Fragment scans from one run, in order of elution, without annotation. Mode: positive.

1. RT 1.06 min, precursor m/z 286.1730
153.041(100)
215.139(25)
136.014(19)
141.102(10)
175.117(10)
154.024(9)
169.095(6)
143.119(6)
195.115(6)
154.044(6)
181.096(6)
110.037(5)
276.159(5)
227.121(5)
84.081(5)
102.055(4)

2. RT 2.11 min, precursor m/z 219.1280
110.073(100)
156.078(45)
86.096(22)
174.094(11)
139.080(9)
109.105(7)
146.074(6)
93.068(6)
120.076(6)
96.086(6)
169.048(6)
136.072(5)
123.028(5)
198.157(5)

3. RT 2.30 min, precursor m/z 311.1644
180.088(100)
110.073(34)
136.075(31)
175.118(29)
130.085(25)
84.082(23)
147.111(22)
187.105(22)
116.073(20)
129.102(19)
176.112(13)
102.060(12)
209.100(12)
295.170(12)
166.065(12)
272.127(12)
169.132(11)
201.128(11)
212.093(10)
244.159(10)
126.090(9)
221.102(9)
235.110(9)
155.080(9)
131.979(8)
253.150(8)
115.089(8)
130.067(8)

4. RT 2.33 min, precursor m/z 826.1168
622.025(100)
188.070(67)
205.095(25)
623.033(18)
189.072(10)

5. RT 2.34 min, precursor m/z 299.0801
136.062(100)
187.106(12)
110.072(11)
137.062(6)
130.087(6)
152.056(6)
97.029(4)
175.122(4)

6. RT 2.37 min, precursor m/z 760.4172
760.418(100)
373.173(18)
226.119(13)
388.254(12)
329.143(12)
501.233(12)
371.226(7)
614.315(7)
260.196(6)
390.190(6)
391.198(6)
484.204(5)
186.083(5)
201.085(5)
147.079(5)
244.128(5)
596.304(5)
258.111(5)
260.154(5)
517.298(5)
588.335(5)
758.367(5)
615.315(4)
242.143(4)
175.115(4)
483.222(4)
256.086(4)
389.247(4)

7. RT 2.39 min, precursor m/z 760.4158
760.420(100)
226.119(13)
302.138(9)
499.288(8)
483.233(8)
614.327(8)
373.168(8)
173.084(8)
501.228(7)
456.217(7)
370.240(7)
329.140(6)
374.180(6)
129.112(6)
374.152(6)
388.231(5)
260.195(5)
230.116(5)
244.125(5)
371.232(5)
272.093(5)
129.099(5)
213.160(5)
201.087(5)
371.211(5)
101.072(4)
190.057(4)
758.392(4)

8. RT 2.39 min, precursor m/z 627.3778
244.165(100)
627.383(59)
213.158(32)
185.163(31)
415.231(21)
226.156(19)
398.205(18)
253.118(13)
384.227(12)
244.123(12)
245.165(11)
218.149(10)
285.156(10)
528.306(10)
147.115(10)
313.187(9)
86.097(9)
270.185(9)
227.072(8)
227.108(7)
369.174(7)
296.164(7)
341.177(7)
386.214(7)
436.245(7)
214.167(7)
386.246(7)
156.074(7)

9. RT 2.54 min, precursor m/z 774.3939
774.399(100)
331.196(22)
444.207(16)
230.077(14)
244.165(13)
432.237(12)
215.143(12)
513.229(10)
772.389(9)
564.237(9)
136.062(9)
545.326(9)
272.085(9)
187.107(8)
110.067(8)
343.160(8)
396.219(7)
564.147(7)
245.168(7)
185.091(7)
190.053(7)
630.350(7)
580.260(7)
332.191(7)
261.119(6)
426.193(6)
297.123(6)
730.356(6)

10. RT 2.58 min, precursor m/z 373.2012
175.119(100)
199.180(63)
173.129(58)
102.057(55)
244.165(53)
147.114(48)
136.076(45)
269.124(31)
86.095(30)
286.151(30)
130.087(28)
304.160(27)
120.080(26)
129.104(26)
156.078(25)
227.101(24)
130.053(23)
143.116(21)
110.069(20)
215.135(20)
287.133(20)
101.072(20)
158.094(19)
147.078(19)
166.064(18)
200.184(18)
116.069(18)
198.087(18)

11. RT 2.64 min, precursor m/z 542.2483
223.106(100)
251.102(47)
224.110(13)
136.075(10)
252.106(8)
234.146(7)
362.198(7)
350.167(6)
215.139(5)
373.124(5)
201.123(5)
178.086(4)
129.102(4)

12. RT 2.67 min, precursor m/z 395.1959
136.075(100)
120.080(97)
249.124(50)
275.155(48)
129.101(48)
187.106(46)
175.117(44)
110.072(39)
231.097(34)
201.123(31)
200.128(30)
309.178(29)
187.141(26)
147.113(26)
116.073(25)
166.086(23)
86.098(23)
173.124(21)
357.203(20)
130.086(19)
84.085(19)
213.090(19)
211.143(18)
218.139(18)
244.165(18)
310.186(17)
226.114(17)
164.104(17)

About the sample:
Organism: Mus musculus
Instrument: maXis 4G
Treatment: vehicle
Material: caecum
Extract: methanol-water (7:3)
Data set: Bile acids gavage experiment
Tags: bile acids, mice
Repository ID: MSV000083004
